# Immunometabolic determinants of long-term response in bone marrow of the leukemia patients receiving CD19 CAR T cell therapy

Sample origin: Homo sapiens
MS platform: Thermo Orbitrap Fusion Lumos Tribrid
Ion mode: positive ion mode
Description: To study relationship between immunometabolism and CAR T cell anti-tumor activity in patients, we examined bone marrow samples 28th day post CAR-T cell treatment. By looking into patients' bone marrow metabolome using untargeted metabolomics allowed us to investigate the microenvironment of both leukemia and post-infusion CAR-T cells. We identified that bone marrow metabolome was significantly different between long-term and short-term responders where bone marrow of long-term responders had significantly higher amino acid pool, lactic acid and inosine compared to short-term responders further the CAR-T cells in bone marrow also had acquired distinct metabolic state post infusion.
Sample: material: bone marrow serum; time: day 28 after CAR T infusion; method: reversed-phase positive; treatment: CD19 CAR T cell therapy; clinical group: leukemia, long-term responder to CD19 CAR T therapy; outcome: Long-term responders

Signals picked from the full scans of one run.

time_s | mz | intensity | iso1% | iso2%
575 | 223.064 | 1.0e6 | - | -
575 | 509.847 | 8.5e5 | - | -
575 | 996.703 | 1.2e6 | 45 | -
575 | 785.541 | 1.1e6 | 102 | -
575 | 637.942 | 1.1e6 | 70 | -
576 | 116.962 | 5.1e6 | - | -
576 | 498.856 | 2.0e6 | 60 | -
576 | 515.030 | 1.5e6 | 63 | -
576 | 112.519 | 8.2e5 | - | -
576 | 626.920 | 7.9e5 | 81 | -
577 | 312.363 | 2.2e6 | - | -
577 | 952.677 | 1.8e6 | 68 | 25
577 | 490.280 | 1.3e6 | 28 | -
577 | 615.929 | 1.1e6 | 80 | -
577 | 264.105 | 1.1e6 | - | -
577 | 487.833 | 8.0e5 | - | -
577 | 428.373 | 4.0e6 | - | -
577 | 741.516 | 3.5e6 | 81 | -
577 | 763.527 | 1.8e6 | 98 | -
577 | 593.080 | 1.3e6 | 72 | -
577 | 604.907 | 1.3e6 | - | -
577 | 607.755 | 1.0e6 | 124 | -
577 | 724.494 | 9.2e5 | - | -
577 | 647.960 | 7.4e5 | - | -
578 | 476.843 | 2.1e6 | 57 | -
578 | 593.916 | 1.5e6 | 76 | -
579 | 579.073 | 1.0e6 | - | -
579 | 720.505 | 2.1e6 | - | -
579 | 124.087 | 1.2e6 | - | -
579 | 325.201 | 1.1e6 | - | -
579 | 500.690 | 8.2e5 | - | -
579 | 295.227 | 7.3e5 | - | -
580 | 116.962 | 5.8e6 | - | -
580 | 468.308 | 2.0e6 | 26 | -
580 | 147.080 | 1.9e6 | - | -
580 | 454.830 | 1.7e6 | 61 | -
580 | 909.654 | 1.4e6 | 29 | -
580 | 582.894 | 9.5e5 | - | -
580 | 223.133 | 8.1e5 | - | -
580 | 719.502 | 5.1e6 | 73 | -
580 | 484.384 | 2.1e6 | 22 | -
580 | 571.903 | 2.0e6 | 58 | -
580 | 698.994 | 7.9e5 | - | -
581 | 578.404 | 1.6e6 | 80 | -
581 | 754.510 | 1.5e6 | 60 | -
581 | 465.820 | 1.1e6 | - | -
581 | 908.651 | 3.0e6 | - | -
581 | 349.109 | 9.2e5 | - | -
581 | 710.989 | 7.8e5 | - | -
581 | 680.467 | 7.6e5 | 68 | -
582 | 115.964 | 4.7e6 | - | -
582 | 441.330 | 3.4e6 | 53 | -
582 | 123.080 | 2.8e6 | - | -
582 | 612.292 | 2.1e6 | - | -
582 | 611.286 | 1.9e6 | - | -
582 | 482.360 | 1.7e6 | 28 | -
582 | 560.881 | 1.6e6 | 43 | -
582 | 550.391 | 1.5e6 | - | -
582 | 563.728 | 1.4e6 | 123 | -
582 | 432.817 | 1.3e6 | 80 | -
582 | 124.087 | 1.2e6 | - | -
582 | 452.277 | 1.2e6 | - | -
582 | 688.976 | 1.1e6 | 78 | -
582 | 667.465 | 1.0e6 | - | -
582 | 506.229 | 1.0e6 | - | -
582 | 627.437 | 9.7e5 | 71 | -
582 | 464.346 | 9.2e5 | - | -
582 | 656.447 | 8.4e5 | - | -
582 | 605.409 | 7.5e5 | - | -
582 | 641.777 | 7.4e5 | 143 | -
582 | 864.625 | 5.2e6 | 50 | 17
582 | 814.562 | 1.3e6 | 96 | -
582 | 836.575 | 1.0e6 | 66 | -
582 | 149.023 | 8.8e5 | - | -
583 | 549.053 | 2.0e6 | 75 | -
583 | 443.807 | 7.8e5 | - | -
584 | 549.890 | 2.4e6 | - | -
584 | 666.963 | 1.2e6 | - | -
584 | 432.311 | 9.5e5 | - | -
584 | 677.954 | 9.0e5 | 71 | -
584 | 675.978 | 5.5e6 | 16 | -
584 | 414.300 | 4.0e6 | 28 | -
584 | 534.378 | 2.0e6 | 84 | -
584 | 520.037 | 1.8e6 | - | -
584 | 792.549 | 1.7e6 | 94 | -
584 | 1054.745 | 1.1e6 | - | -
584 | 305.233 | 1.1e6 | - | -
584 | 627.102 | 1.1e6 | - | -
584 | 559.907 | 9.1e5 | - | -
584 | 543.378 | 8.8e5 | - | -
584 | 547.305 | 8.5e5 | - | -
585 | 199.169 | 5.5e6 | 18 | -
585 | 327.214 | 2.4e6 | - | -
585 | 366.285 | 2.3e6 | - | -
585 | 527.877 | 2.2e6 | 58 | -
585 | 371.240 | 1.6e6 | - | -
585 | 349.258 | 1.5e6 | - | -
585 | 644.950 | 1.4e6 | 74 | -
585 | 178.291 | 1.1e6 | - | -
585 | 322.259 | 1.0e6 | - | -
585 | 655.941 | 9.2e5 | - | -
585 | 636.439 | 8.4e5 | - | -
585 | 538.868 | 1.4e6 | 52 | -
585 | 627.224 | 7.8e5 | - | -
586 | 770.536 | 3.3e6 | 62 | -
586 | 178.287 | 1.9e6 | - | -
586 | 612.423 | 1.3e6 | 91 | -
586 | 490.280 | 1.3e6 | - | -
586 | 633.928 | 1.1e6 | - | -
586 | 505.361 | 9.7e5 | - | -
586 | 519.702 | 1.6e6 | - | -
586 | 411.182 | 8.0e5 | - | -
587 | 431.316 | 3.5e6 | - | -
587 | 505.863 | 2.7e6 | 69 | -
587 | 478.293 | 2.2e6 | - | -
587 | 297.243 | 1.5e6 | - | -
587 | 622.937 | 1.3e6 | 84 | -
587 | 1010.719 | 1.3e6 | 65 | -
587 | 516.854 | 1.2e6 | 68 | -
587 | 597.751 | 1.2e6 | 111 | -
587 | 279.232 | 9.6e5 | - | -
587 | 342.300 | 7.2e5 | - | -
587 | 285.095 | 1.5e6 | - | -
587 | 385.274 | 9.8e5 | - | -
587 | 592.411 | 9.1e5 | - | -
587 | 634.430 | 8.6e5 | - | -
587 | 583.211 | 8.5e5 | - | -
587 | 866.097 | 7.8e5 | - | -
588 | 748.523 | 4.3e6 | 83 | -
588 | 583.076 | 1.7e6 | 72 | -
588 | 292.110 | 1.5e6 | - | -
588 | 661.458 | 1.1e6 | - | -
588 | 283.131 | 9.6e5 | - | -
589 | 200.201 | 2.9e6 | - | -
589 | 283.630 | 1.3e6 | 40 | -
589 | 242.202 | 8.2e5 | - | -
589 | 717.997 | 7.7e5 | 112 | -
589 | 586.452 | 3.7e6 | 37 | -
589 | 515.380 | 1.9e6 | - | -
589 | 493.367 | 1.5e6 | - | -
589 | 611.915 | 1.3e6 | - | -
589 | 494.841 | 9.6e5 | 78 | -
590 | 115.964 | 4.9e6 | - | -
590 | 483.850 | 2.3e6 | 59 | -
590 | 117.959 | 2.2e6 | - | -
590 | 749.526 | 1.8e6 | - | -
590 | 554.059 | 1.7e6 | - | -
590 | 600.924 | 1.6e6 | 81 | -
590 | 706.975 | 1.0e6 | 75 | -
590 | 728.987 | 7.8e5 | 81 | -
590 | 695.984 | 7.7e5 | - | -
590 | 124.087 | 1.6e6 | - | -
590 | 590.404 | 9.5e5 | 37 | -
590 | 843.583 | 8.9e5 | 95 | -
591 | 966.692 | 2.5e6 | 49 | 17
591 | 727.513 | 2.4e6 | 47 | -
591 | 568.399 | 1.9e6 | 85 | -
591 | 280.109 | 1.6e6 | 37 | -
591 | 279.610 | 1.5e6 | - | -
591 | 821.569 | 1.2e6 | 91 | -
591 | 617.098 | 1.2e6 | - | -
591 | 661.125 | 8.3e5 | - | -
591 | 361.274 | 7.7e5 | - | -
591 | 239.164 | 3.2e6 | - | -
591 | 553.725 | 2.1e6 | 23 | -
591 | 774.563 | 1.8e6 | - | -
591 | 631.774 | 1.4e6 | 67 | -
591 | 267.172 | 8.8e5 | - | -
591 | 674.472 | 8.3e5 | 56 | -
591 | 617.767 | 8.1e5 | - | -
591 | 737.502 | 7.2e5 | - | -
592 | 204.138 | 3.8e6 | - | -
592 | 922.666 | 3.5e6 | 50 | -
592 | 235.169 | 3.0e6 | - | -
592 | 512.334 | 2.3e6 | 29 | -
592 | 799.560 | 2.3e6 | 88 | -
592 | 461.837 | 1.9e6 | - | -
592 | 589.902 | 1.1e6 | - | -
592 | 283.079 | 7.8e5 | - | -
592 | 554.394 | 7.8e5 | 62 | -
593 | 578.911 | 1.9e6 | 72 | -
593 | 548.384 | 1.2e6 | - | -
593 | 249.185 | 8.9e5 | - | -
593 | 556.898 | 2.4e6 | 62 | -
593 | 337.274 | 2.0e6 | - | -
593 | 268.109 | 1.7e6 | - | -
593 | 267.610 | 1.6e6 | - | -
593 | 673.970 | 1.3e6 | 37 | -
593 | 683.988 | 1.0e6 | - | -
593 | 535.211 | 8.9e5 | - | -
594 | 539.050 | 2.3e6 | 76 | -
594 | 617.433 | 1.4e6 | - | -
594 | 462.339 | 1.2e6 | - | -
594 | 651.958 | 1.2e6 | 88 | -
594 | 567.888 | 1.2e6 | - | -
594 | 684.962 | 9.4e5 | 94 | -
594 | 534.213 | 8.2e5 | - | -
594 | 683.487 | 3.4e6 | - | -
594 | 542.426 | 1.8e6 | 34 | -
594 | 472.828 | 8.8e5 | 78 | -
594 | 447.347 | 8.2e5 | - | -
595 | 777.544 | 2.8e6 | 89 | -
595 | 602.423 | 2.3e6 | 61 | -
595 | 437.326 | 1.2e6 | - | -
595 | 662.949 | 1.0e6 | 84 | -
595 | 665.797 | 8.1e5 | - | -
595 | 474.306 | 7.6e5 | - | -
595 | 680.806 | 7.4e5 | - | -
596 | 651.456 | 9.8e5 | 78 | -
596 | 518.699 | 7.4e5 | - | -
597 | 688.520 | 4.9e6 | 43 | 11
597 | 599.286 | 4.8e6 | 30 | -
597 | 878.640 | 4.6e6 | 50 | 19
597 | 448.338 | 3.2e6 | 65 | -
597 | 313.155 | 1.7e6 | - | -
597 | 163.075 | 1.1e6 | - | -
597 | 545.875 | 1.1e6 | 72 | -
597 | 534.885 | 2.2e6 | 61 | -
597 | 701.559 | 1.6e6 | - | -
597 | 439.824 | 1.6e6 | 61 | -
597 | 524.709 | 1.4e6 | - | -
598 | 115.964 | 5.3e6 | - | -
598 | 755.531 | 4.8e6 | 81 | -
598 | 156.991 | 3.1e6 | - | -
598 | 528.309 | 2.3e6 | - | -
598 | 587.748 | 2.0e6 | 97 | -
598 | 640.936 | 1.1e6 | - | -
598 | 101.012 | 1.1e6 | - | -
598 | 1068.761 | 9.8e5 | 50 | -
598 | 651.122 | 9.5e5 | - | -
598 | 116.972 | 9.1e5 | - | -
598 | 509.699 | 8.9e5 | 134 | -
598 | 693.475 | 8.2e5 | - | -
598 | 733.518 | 5.7e6 | 82 | -
598 | 573.072 | 2.5e6 | 73 | -
598 | 416.265 | 2.0e6 | - | -
598 | 508.376 | 1.6e6 | - | -
598 | 850.592 | 1.3e6 | 65 | -
598 | 444.296 | 1.0e6 | - | -
598 | 523.863 | 1.0e6 | - | -
598 | 504.358 | 7.6e5 | - | -
598 | 404.264 | 7.3e5 | - | -
599 | 512.871 | 1.9e6 | 66 | -
599 | 1024.734 | 1.4e6 | - | -
599 | 829.079 | 1.1e6 | - | -
599 | 636.446 | 1.1e6 | - | -
599 | 559.066 | 9.0e5 | - | -
599 | 725.005 | 8.8e5 | - | -
599 | 498.400 | 7.2e5 | - | -
599 | 629.945 | 1.6e6 | 67 | -
599 | 402.264 | 8.7e5 | - | -
600 | 124.087 | 4.0e6 | - | -
600 | 357.300 | 2.1e6 | - | -
600 | 112.520 | 1.6e6 | - | -
600 | 265.253 | 7.9e5 | - | -
600 | 637.114 | 7.4e5 | - | -
600 | 397.293 | 7.3e5 | - | -
600 | 276.125 | 2.8e6 | 46 | -
600 | 275.626 | 2.7e6 | - | -
600 | 558.731 | 2.0e6 | - | -
600 | 339.289 | 1.5e6 | - | -
600 | 828.578 | 9.3e5 | - | -
600 | 1025.738 | 8.8e5 | - | -
601 | 644.494 | 3.0e6 | 41 | -
601 | 607.932 | 1.9e6 | 61 | -
601 | 621.771 | 1.3e6 | 96 | -
601 | 713.009 | 9.6e5 | - | -
601 | 101.010 | 9.2e5 | - | -
601 | 516.306 | 8.1e5 | - | -
601 | 702.992 | 7.9e5 | - | -
602 | 636.780 | 1.1e6 | - | -
602 | 702.563 | 9.7e5 | - | -
602 | 714.488 | 8.8e5 | - | -
602 | 115.964 | 5.1e6 | - | -
602 | 543.722 | 1.8e6 | 119 | -
602 | 596.909 | 1.1e6 | 48 | -
602 | 551.242 | 1.1e6 | - | -
602 | 501.849 | 9.7e5 | - | -
603 | 484.254 | 5.8e6 | 31 | -
603 | 395.206 | 2.6e6 | - | -
603 | 512.285 | 2.6e6 | - | -
603 | 980.708 | 2.4e6 | 50 | -
603 | 585.919 | 2.1e6 | 64 | -
603 | 178.290 | 2.1e6 | - | -
603 | 112.520 | 1.4e6 | - | -
603 | 489.209 | 1.3e6 | - | -
603 | 625.258 | 9.8e5 | - | -
603 | 618.922 | 9.8e5 | 83 | -
603 | 101.012 | 9.2e5 | - | -
603 | 599.287 | 5.2e6 | 44 | -
603 | 790.588 | 5.0e6 | 52 | 14
603 | 399.251 | 2.7e6 | - | -
603 | 490.858 | 2.0e6 | 61 | -
603 | 806.564 | 1.9e6 | 84 | -
603 | 312.634 | 1.7e6 | - | -
603 | 775.567 | 9.5e5 | - | -
604 | 151.096 | 3.7e6 | - | -
604 | 195.102 | 2.4e6 | - | -
604 | 207.017 | 1.9e6 | - | -
604 | 396.332 | 1.9e6 | - | -
604 | 247.227 | 1.3e6 | - | -
604 | 672.465 | 8.8e5 | - | -
604 | 670.463 | 8.7e5 | 101 | -
604 | 703.573 | 8.4e5 | - | -
604 | 379.305 | 7.5e5 | - | -
604 | 784.551 | 2.8e6 | 83 | -
604 | 194.603 | 2.5e6 | - | -
604 | 607.095 | 1.5e6 | 113 | -
604 | 329.209 | 1.2e6 | - | -
604 | 656.128 | 8.7e5 | - | -
604 | 680.979 | 8.4e5 | 93 | -
604 | 691.970 | 7.6e5 | 71 | -
605 | 355.284 | 3.0e6 | - | -
605 | 936.682 | 2.6e6 | - | -
605 | 592.754 | 1.5e6 | - | -
605 | 529.046 | 1.2e6 | 109 | -
605 | 101.011 | 9.8e5 | - | -
605 | 395.277 | 8.2e5 | - | -
605 | 223.989 | 7.9e5 | - | -
606 | 563.905 | 1.9e6 | 55 | -
606 | 158.986 | 1.5e6 | - | -
606 | 468.845 | 1.2e6 | 56 | -
606 | 574.896 | 9.9e5 | - | -
606 | 479.836 | 9.0e5 | - | -
606 | 690.997 | 8.7e5 | - | -
606 | 593.088 | 7.4e5 | 76 | -
606 | 504.309 | 4.2e6 | 35 | -
606 | 380.168 | 1.7e6 | - | -
606 | 350.157 | 1.5e6 | - | -
606 | 658.966 | 1.3e6 | 102 | -
606 | 362.157 | 1.1e6 | - | -
606 | 253.105 | 8.3e5 | - | -
607 | 762.538 | 4.0e6 | 76 | -
607 | 477.358 | 3.7e6 | 66 | -
607 | 937.685 | 1.7e6 | - | -
607 | 857.599 | 7.5e5 | 117 | -
607 | 577.744 | 1.9e6 | 93 | -
607 | 600.468 | 1.4e6 | 33 | -
607 | 288.634 | 1.3e6 | - | -
607 | 514.371 | 1.3e6 | 57 | -
607 | 647.943 | 1.2e6 | - | -
607 | 836.087 | 1.0e6 | - | -
607 | 655.793 | 8.9e5 | - | -
607 | 641.117 | 8.6e5 | 100 | -
607 | 669.956 | 7.2e5 | - | -
608 | 746.562 | 3.8e6 | 33 | -
608 | 528.309 | 2.1e6 | - | -
608 | 592.420 | 1.5e6 | - | -
608 | 557.393 | 9.2e5 | - | -
608 | 694.481 | 8.3e5 | - | -
608 | 279.232 | 7.7e5 | - | -
608 | 552.883 | 7.6e5 | - | -
608 | 368.425 | 2.8e6 | - | -
608 | 100.014 | 2.4e6 | - | -
608 | 178.287 | 1.8e6 | - | -
608 | 149.023 | 1.8e6 | - | -
608 | 541.892 | 1.3e6 | 51 | -
608 | 279.159 | 1.2e6 | - | -
608 | 626.441 | 1.0e6 | - | -
609 | 601.258 | 1.7e6 | 36 | -
609 | 101.011 | 9.2e5 | - | -
609 | 301.133 | 4.4e6 | 45 | -
609 | 740.526 | 4.0e6 | 78 | -
609 | 300.634 | 3.7e6 | - | -
609 | 892.656 | 3.0e6 | 49 | -
609 | 563.069 | 1.7e6 | 87 | -
609 | 124.087 | 1.6e6 | - | -
609 | 112.520 | 1.5e6 | - | -
609 | 636.952 | 1.3e6 | 55 | -
609 | 835.585 | 1.2e6 | 38 | -
609 | 566.321 | 1.1e6 | - | -
609 | 446.832 | 8.8e5 | - | -
609 | 600.260 | 7.6e5 | - | -
610 | 455.345 | 1.4e6 | - | -
610 | 542.394 | 1.0e6 | 65 | -
610 | 352.594 | 7.2e5 | - | -
611 | 352.154 | 3.2e6 | 26 | -
611 | 614.939 | 9.4e5 | - | -
611 | 611.767 | 9.0e5 | - | -
611 | 612.435 | 7.8e5 | - | -
611 | 261.243 | 1.5e6 | - | -
611 | 519.879 | 1.0e6 | - | -
611 | 283.225 | 7.2e5 | - | -
612 | 350.326 | 5.2e6 | 21 | -
612 | 718.513 | 4.8e6 | 89 | -
612 | 327.251 | 4.8e6 | 23 | -
612 | 276.622 | 1.5e6 | - | -
612 | 615.441 | 1.2e6 | - | -
612 | 813.573 | 1.2e6 | 50 | -
612 | 626.437 | 1.0e6 | 95 | -
612 | 349.295 | 2.1e6 | 17 | -
612 | 548.393 | 1.7e6 | 105 | -
612 | 702.536 | 1.7e6 | 59 | -
612 | 366.321 | 1.7e6 | - | -
612 | 776.232 | 1.2e6 | - | -
612 | 101.011 | 1.1e6 | - | -
612 | 511.211 | 9.4e5 | - | -
612 | 1038.749 | 9.0e5 | 58 | -
612 | 313.274 | 8.6e5 | - | -
612 | 455.847 | 7.7e5 | - | -
